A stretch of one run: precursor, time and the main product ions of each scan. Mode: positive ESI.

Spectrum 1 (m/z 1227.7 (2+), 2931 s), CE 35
ABUNDANT [> 50 %]:
1900.3 1930.8 1982.6 1994.2
LESS ABUNDANT [10–50 %]:
1962.7 1964.9 1976.9 1979.9 1983.7 2000.0

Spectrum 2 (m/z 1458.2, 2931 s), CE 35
ABUNDANT [> 50 %]:
1409.0

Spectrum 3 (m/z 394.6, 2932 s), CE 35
ABUNDANT [> 50 %]:
118.9 282.9 358.5

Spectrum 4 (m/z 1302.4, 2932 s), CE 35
ABUNDANT [> 50 %]:
1227.4
LESS ABUNDANT [10–50 %]:
611.5

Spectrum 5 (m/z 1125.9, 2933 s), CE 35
ABUNDANT [> 50 %]:
742.3

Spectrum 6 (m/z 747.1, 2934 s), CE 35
ABUNDANT [> 50 %]:
480.0 731.4
LESS ABUNDANT [10–50 %]:
616.6

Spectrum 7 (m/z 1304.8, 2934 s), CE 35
ABUNDANT [> 50 %]:
501.0 797.0
LESS ABUNDANT [10–50 %]:
1114.2

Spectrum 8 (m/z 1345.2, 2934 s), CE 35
ABUNDANT [> 50 %]:
1330.4

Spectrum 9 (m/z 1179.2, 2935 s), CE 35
ABUNDANT [> 50 %]:
1071.2
LESS ABUNDANT [10–50 %]:
514.7 817.2

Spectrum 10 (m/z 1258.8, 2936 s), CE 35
ABUNDANT [> 50 %]:
1132.5 1247.8

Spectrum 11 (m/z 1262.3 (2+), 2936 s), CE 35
ABUNDANT [> 50 %]:
1951.6 1961.9 1976.9 1985.9 1987.2 1992.8 1995.4
LESS ABUNDANT [10–50 %]:
1925.6 1972.5 1998.8

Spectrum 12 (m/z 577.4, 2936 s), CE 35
ABUNDANT [> 50 %]:
198.9 240.4 313.7 318.1 515.7

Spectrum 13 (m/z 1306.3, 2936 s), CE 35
ABUNDANT [> 50 %]:
823.5 1126.0
LESS ABUNDANT [10–50 %]:
1116.6

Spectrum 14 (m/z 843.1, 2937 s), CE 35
ABUNDANT [> 50 %]:
629.3 753.0
LESS ABUNDANT [10–50 %]:
465.9 793.4

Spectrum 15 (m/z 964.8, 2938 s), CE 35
ABUNDANT [> 50 %]:
919.4
LESS ABUNDANT [10–50 %]:
388.1 832.0 833.9 922.8

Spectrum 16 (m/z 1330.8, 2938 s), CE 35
ABUNDANT [> 50 %]:
631.4 953.9 1107.4

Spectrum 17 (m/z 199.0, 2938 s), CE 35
ABUNDANT [> 50 %]:
94.9 181.0
LESS ABUNDANT [10–50 %]:
93.3 96.1 111.1 130.9 153.0 158.1

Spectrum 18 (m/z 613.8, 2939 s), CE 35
ABUNDANT [> 50 %]:
581.5

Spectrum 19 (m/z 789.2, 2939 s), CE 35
ABUNDANT [> 50 %]:
350.3 771.2 789.6
LESS ABUNDANT [10–50 %]:
660.8 730.3

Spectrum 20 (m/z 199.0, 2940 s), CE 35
ABUNDANT [> 50 %]:
157.9
LESS ABUNDANT [10–50 %]:
58.8 93.0 100.0 121.0 128.1 157.1 163.1 181.1
LOW ABUNDANCE [≤ 10 %]:
75.1

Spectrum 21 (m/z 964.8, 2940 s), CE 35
ABUNDANT [> 50 %]:
553.6 749.7 799.6 946.5

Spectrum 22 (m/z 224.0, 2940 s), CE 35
ABUNDANT [> 50 %]:
182.9
LESS ABUNDANT [10–50 %]:
207.0 207.8
LOW ABUNDANCE [≤ 10 %]:
109.6 200.9 203.5 215.1

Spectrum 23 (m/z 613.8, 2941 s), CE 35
ABUNDANT [> 50 %]:
568.8
LESS ABUNDANT [10–50 %]:
595.0

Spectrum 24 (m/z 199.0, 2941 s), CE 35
ABUNDANT [> 50 %]:
97.0 99.9 124.3 157.7 163.0 180.4 181.1
LESS ABUNDANT [10–50 %]:
110.8 113.9 135.0

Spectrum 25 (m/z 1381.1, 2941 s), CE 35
ABUNDANT [> 50 %]:
477.0

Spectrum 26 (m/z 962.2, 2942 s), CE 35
ABUNDANT [> 50 %]:
842.9

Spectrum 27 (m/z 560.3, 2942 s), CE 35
ABUNDANT [> 50 %]:
477.9 531.6
LESS ABUNDANT [10–50 %]:
245.3 367.9 436.7

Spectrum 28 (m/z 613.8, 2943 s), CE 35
ABUNDANT [> 50 %]:
298.0 525.6 579.1 595.3
LESS ABUNDANT [10–50 %]:
578.3

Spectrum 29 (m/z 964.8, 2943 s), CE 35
ABUNDANT [> 50 %]:
921.8

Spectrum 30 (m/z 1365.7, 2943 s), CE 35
ABUNDANT [> 50 %]:
1297.5
LESS ABUNDANT [10–50 %]:
479.2 503.9

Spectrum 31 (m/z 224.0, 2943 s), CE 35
ABUNDANT [> 50 %]:
182.9
LESS ABUNDANT [10–50 %]:
207.1
LOW ABUNDANCE [≤ 10 %]:
196.1 211.2

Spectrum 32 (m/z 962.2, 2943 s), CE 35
ABUNDANT [> 50 %]:
948.0
LESS ABUNDANT [10–50 %]:
582.3 654.0 921.6

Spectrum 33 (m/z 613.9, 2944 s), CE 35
ABUNDANT [> 50 %]:
555.4
LESS ABUNDANT [10–50 %]:
389.2 405.1 453.2 474.3 541.8 553.6 557.5 573.6 596.5

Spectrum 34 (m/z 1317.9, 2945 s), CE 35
ABUNDANT [> 50 %]:
1058.4

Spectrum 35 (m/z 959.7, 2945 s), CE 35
ABUNDANT [> 50 %]:
459.2 904.3 926.5
LESS ABUNDANT [10–50 %]:
431.2

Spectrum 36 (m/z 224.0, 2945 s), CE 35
ABUNDANT [> 50 %]:
183.0
LESS ABUNDANT [10–50 %]:
207.1
LOW ABUNDANCE [≤ 10 %]:
178.2 188.2 205.4

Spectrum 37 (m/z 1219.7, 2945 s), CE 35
ABUNDANT [> 50 %]:
427.3
LESS ABUNDANT [10–50 %]:
447.8 561.8

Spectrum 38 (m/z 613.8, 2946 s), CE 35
ABUNDANT [> 50 %]:
194.4 202.3

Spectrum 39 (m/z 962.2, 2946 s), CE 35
ABUNDANT [> 50 %]:
806.9
LESS ABUNDANT [10–50 %]:
394.3 552.5 588.9

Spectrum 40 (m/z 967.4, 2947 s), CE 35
ABUNDANT [> 50 %]:
967.9

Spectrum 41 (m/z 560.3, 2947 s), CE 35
ABUNDANT [> 50 %]:
266.1 373.7 518.7 528.1

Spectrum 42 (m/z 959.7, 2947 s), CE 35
ABUNDANT [> 50 %]:
434.2 453.0
LESS ABUNDANT [10–50 %]:
841.1 877.4

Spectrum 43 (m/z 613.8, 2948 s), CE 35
ABUNDANT [> 50 %]:
595.4

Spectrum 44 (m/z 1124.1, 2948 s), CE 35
ABUNDANT [> 50 %]:
807.3
LESS ABUNDANT [10–50 %]:
806.0 880.2

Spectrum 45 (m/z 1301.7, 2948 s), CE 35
ABUNDANT [> 50 %]:
550.6 859.7

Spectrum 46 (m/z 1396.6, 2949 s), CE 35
ABUNDANT [> 50 %]:
714.9 742.0
LESS ABUNDANT [10–50 %]:
1277.9

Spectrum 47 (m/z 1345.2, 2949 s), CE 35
ABUNDANT [> 50 %]:
977.3
LESS ABUNDANT [10–50 %]:
567.2 830.6

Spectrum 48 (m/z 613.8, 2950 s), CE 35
ABUNDANT [> 50 %]:
471.9
LESS ABUNDANT [10–50 %]:
566.6 595.3

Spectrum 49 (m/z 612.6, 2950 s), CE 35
ABUNDANT [> 50 %]:
188.2 588.5 589.8 594.3

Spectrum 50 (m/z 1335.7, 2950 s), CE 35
ABUNDANT [> 50 %]:
374.7 658.8

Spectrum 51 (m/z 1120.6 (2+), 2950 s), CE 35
ABUNDANT [> 50 %]:
1912.9 1959.1 1965.7 1976.2 1983.2 1993.3
LESS ABUNDANT [10–50 %]:
1908.3 1916.8 1975.4 1997.0

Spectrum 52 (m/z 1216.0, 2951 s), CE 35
ABUNDANT [> 50 %]:
1126.9
LESS ABUNDANT [10–50 %]:
661.2

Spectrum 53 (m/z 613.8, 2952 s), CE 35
ABUNDANT [> 50 %]:
355.8 401.7 520.6 532.0

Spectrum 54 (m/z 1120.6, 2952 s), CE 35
ABUNDANT [> 50 %]:
526.1 1047.2 1069.8
LESS ABUNDANT [10–50 %]:
647.6 669.5 673.9

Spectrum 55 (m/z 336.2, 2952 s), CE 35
ABUNDANT [> 50 %]:
290.7 318.2 319.3
LESS ABUNDANT [10–50 %]:
113.1 114.4 161.3 179.3 289.3 291.5

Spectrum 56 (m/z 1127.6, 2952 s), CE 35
ABUNDANT [> 50 %]:
463.4

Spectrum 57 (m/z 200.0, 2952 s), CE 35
ABUNDANT [> 50 %]:
158.9
LESS ABUNDANT [10–50 %]:
117.9
LOW ABUNDANCE [≤ 10 %]:
129.3 182.8

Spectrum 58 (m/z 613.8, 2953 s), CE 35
ABUNDANT [> 50 %]:
329.7

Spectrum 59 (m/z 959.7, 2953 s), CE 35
ABUNDANT [> 50 %]:
929.4
LESS ABUNDANT [10–50 %]:
350.5

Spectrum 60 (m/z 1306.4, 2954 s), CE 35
ABUNDANT [> 50 %]:
396.2

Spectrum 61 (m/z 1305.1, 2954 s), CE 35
ABUNDANT [> 50 %]:
1280.0 1285.2
LESS ABUNDANT [10–50 %]:
558.2 978.6 1255.0
LOW ABUNDANCE [≤ 10 %]:
611.4 1286.5

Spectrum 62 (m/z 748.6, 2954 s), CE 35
ABUNDANT [> 50 %]:
729.8

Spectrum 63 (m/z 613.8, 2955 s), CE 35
ABUNDANT [> 50 %]:
455.4 517.1 526.1

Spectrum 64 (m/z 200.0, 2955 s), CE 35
ABUNDANT [> 50 %]:
158.9
LESS ABUNDANT [10–50 %]:
122.0 133.4 139.0
LOW ABUNDANCE [≤ 10 %]:
158.0 164.3 172.1

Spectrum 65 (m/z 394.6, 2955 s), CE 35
ABUNDANT [> 50 %]:
353.4 359.0 386.3
LESS ABUNDANT [10–50 %]:
207.0 272.1 286.7 331.1 348.0

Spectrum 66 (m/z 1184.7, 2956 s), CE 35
ABUNDANT [> 50 %]:
1139.2
LESS ABUNDANT [10–50 %]:
547.9 849.7 1012.6

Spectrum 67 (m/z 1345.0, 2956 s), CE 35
ABUNDANT [> 50 %]:
1104.4
LESS ABUNDANT [10–50 %]:
936.1

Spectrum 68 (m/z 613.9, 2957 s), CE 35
ABUNDANT [> 50 %]:
548.1
LESS ABUNDANT [10–50 %]:
218.2 247.2 353.1 356.1 408.0 542.4

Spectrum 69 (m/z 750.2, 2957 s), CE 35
ABUNDANT [> 50 %]:
737.1
LESS ABUNDANT [10–50 %]:
501.0 706.2 720.1 732.1

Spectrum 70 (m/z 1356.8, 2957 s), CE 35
ABUNDANT [> 50 %]:
774.8 1033.4 1090.3 1229.2
LESS ABUNDANT [10–50 %]:
843.4 948.6

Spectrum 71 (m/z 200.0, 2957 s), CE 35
ABUNDANT [> 50 %]:
158.8
LESS ABUNDANT [10–50 %]:
69.7 96.0 108.1 114.0 163.9 176.6 182.1

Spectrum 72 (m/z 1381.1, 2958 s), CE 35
ABUNDANT [> 50 %]:
608.7

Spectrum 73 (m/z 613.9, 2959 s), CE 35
ABUNDANT [> 50 %]:
258.4 575.9 614.1
LESS ABUNDANT [10–50 %]:
238.8 455.5 487.1

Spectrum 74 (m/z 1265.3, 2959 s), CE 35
ABUNDANT [> 50 %]:
879.1 1163.0

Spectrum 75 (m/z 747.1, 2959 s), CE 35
ABUNDANT [> 50 %]:
701.2

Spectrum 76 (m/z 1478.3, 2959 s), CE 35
ABUNDANT [> 50 %]:
1458.9

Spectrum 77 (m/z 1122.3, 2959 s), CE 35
ABUNDANT [> 50 %]:
1122.2
LESS ABUNDANT [10–50 %]:
654.1 761.1 768.1 878.2 890.1
LOW ABUNDANCE [≤ 10 %]:
862.9 990.4

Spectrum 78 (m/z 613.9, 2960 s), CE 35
ABUNDANT [> 50 %]:
577.5
LESS ABUNDANT [10–50 %]:
158.5 418.1 467.4 489.9 498.4 597.9

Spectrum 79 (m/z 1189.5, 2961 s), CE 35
ABUNDANT [> 50 %]:
513.8

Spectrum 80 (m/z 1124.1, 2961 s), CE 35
ABUNDANT [> 50 %]:
780.3 970.8 992.6
LESS ABUNDANT [10–50 %]:
1087.6

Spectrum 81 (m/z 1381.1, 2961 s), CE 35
ABUNDANT [> 50 %]:
1346.2
LESS ABUNDANT [10–50 %]:
445.5

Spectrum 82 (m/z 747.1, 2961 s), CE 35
ABUNDANT [> 50 %]:
746.9
LESS ABUNDANT [10–50 %]:
372.8

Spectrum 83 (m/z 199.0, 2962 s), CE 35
ABUNDANT [> 50 %]:
81.0 82.6 97.0 135.2 157.9
LESS ABUNDANT [10–50 %]:
69.0 123.0 125.1 140.3 181.1

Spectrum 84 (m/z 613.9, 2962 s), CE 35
ABUNDANT [> 50 %]:
603.7

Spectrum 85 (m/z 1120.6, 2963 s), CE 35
ABUNDANT [> 50 %]:
709.2 1026.1
LOW ABUNDANCE [≤ 10 %]:
890.3

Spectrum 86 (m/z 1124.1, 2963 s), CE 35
ABUNDANT [> 50 %]:
501.2 685.7 913.5

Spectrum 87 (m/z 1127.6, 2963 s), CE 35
ABUNDANT [> 50 %]:
446.6 543.7 655.7
LESS ABUNDANT [10–50 %]:
1023.1

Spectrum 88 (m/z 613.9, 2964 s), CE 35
ABUNDANT [> 50 %]:
559.0

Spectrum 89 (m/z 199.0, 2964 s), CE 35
ABUNDANT [> 50 %]:
157.9
LESS ABUNDANT [10–50 %]:
81.1 83.0 95.0 96.9 122.0 141.1 153.1 163.1 181.1

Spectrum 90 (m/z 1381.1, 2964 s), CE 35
ABUNDANT [> 50 %]:
528.4 591.0 1290.2
LESS ABUNDANT [10–50 %]:
469.2 1092.7
LOW ABUNDANCE [≤ 10 %]:
450.9 845.3

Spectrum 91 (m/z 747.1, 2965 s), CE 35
ABUNDANT [> 50 %]:
538.6

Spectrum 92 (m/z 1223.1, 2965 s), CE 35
ABUNDANT [> 50 %]:
333.9 1070.8 1223.1

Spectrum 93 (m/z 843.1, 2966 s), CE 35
ABUNDANT [> 50 %]:
755.0 824.4
LESS ABUNDANT [10–50 %]:
825.6

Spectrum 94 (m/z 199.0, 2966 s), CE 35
ABUNDANT [> 50 %]:
158.0
LESS ABUNDANT [10–50 %]:
96.9 123.1 135.3 163.0 181.2
LOW ABUNDANCE [≤ 10 %]:
139.1 199.1

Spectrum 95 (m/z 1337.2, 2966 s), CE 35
ABUNDANT [> 50 %]:
982.2

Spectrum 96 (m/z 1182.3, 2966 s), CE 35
ABUNDANT [> 50 %]:
1088.7 1103.6
LESS ABUNDANT [10–50 %]:
361.1 395.3 479.6 638.1 760.7 924.1 996.3 1096.5

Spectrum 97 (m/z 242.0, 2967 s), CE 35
ABUNDANT [> 50 %]:
197.3 201.0 233.8
LESS ABUNDANT [10–50 %]:
108.6 136.8 157.9

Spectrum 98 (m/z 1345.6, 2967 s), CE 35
ABUNDANT [> 50 %]:
1272.0

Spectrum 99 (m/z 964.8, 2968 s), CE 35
ABUNDANT [> 50 %]:
474.0
LESS ABUNDANT [10–50 %]:
378.5

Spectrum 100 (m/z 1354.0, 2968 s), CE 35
ABUNDANT [> 50 %]:
1027.7 1195.6 1227.2
LESS ABUNDANT [10–50 %]:
1082.1

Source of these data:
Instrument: LTQ-FT (Thermo Fisher Scientific)
Sample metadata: blank injection
Dataset: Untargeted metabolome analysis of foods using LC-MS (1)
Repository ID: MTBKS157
